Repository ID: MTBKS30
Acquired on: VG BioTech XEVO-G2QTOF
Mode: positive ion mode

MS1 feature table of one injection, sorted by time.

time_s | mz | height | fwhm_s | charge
662 | 291.196 | 1.9e2 | 11 | -
662 | 679.424 | 1.8e2 | 15 | -
662 | 345.248 | 1.8e2 | 8 | -
662 | 443.250 | 1.4e2 | 8 | -
663 | 171.140 | 4.9e2 | 4 | -
663 | 547.358 | 3.0e2 | 5 | -
663 | 315.252 | 2.8e2 | 10 | -
663 | 268.083 | 2.7e2 | 10 | -
663 | 525.233 | 2.4e2 | 6 | -
663 | 601.413 | 2.2e2 | 7 | -
663 | 279.098 | 2.2e2 | 20 | -
663 | 189.960 | 2.1e2 | 17 | -
663 | 235.184 | 2.1e2 | 16 | -
663 | 591.381 | 2.0e2 | 16 | -
663 | 607.305 | 1.9e2 | 13 | -
663 | 136.020 | 1.8e2 | 9 | -
663 | 195.118 | 1.5e2 | 13 | -
663 | 233.081 | 1.2e2 | 12 | -
663 | 469.259 | 1.2e2 | 9 | -
664 | 861.476 | 4.0e2 | 5 | -
664 | 611.321 | 2.8e2 | 10 | -
664 | 251.188 | 2.6e2 | 14 | -
664 | 699.293 | 2.2e2 | 8 | -
664 | 565.146 | 2.1e2 | 5 | -
664 | 185.115 | 2.0e2 | 8 | -
664 | 658.510 | 2.0e2 | 9 | -
664 | 443.223 | 1.8e2 | 10 | -
664 | 279.151 | 1.2e2 | 5 | -
665 | 702.531 | 2.0e2 | 10 | -
665 | 590.394 | 1.8e2 | 7 | -
665 | 349.174 | 1.4e2 | 10 | -
667 | 609.275 | 4.8e2 | 7 | -
667 | 357.237 | 2.6e2 | 10 | -
667 | 817.470 | 1.6e2 | 7 | -
667 | 103.955 | 1.6e2 | 9 | -
668 | 289.213 | 4.5e2 | 7 | -
668 | 391.289 | 3.5e2 | 19 | -
668 | 381.347 | 3.1e2 | 7 | -
668 | 187.128 | 3.0e2 | 18 | -
668 | 845.487 | 2.9e2 | 7 | -
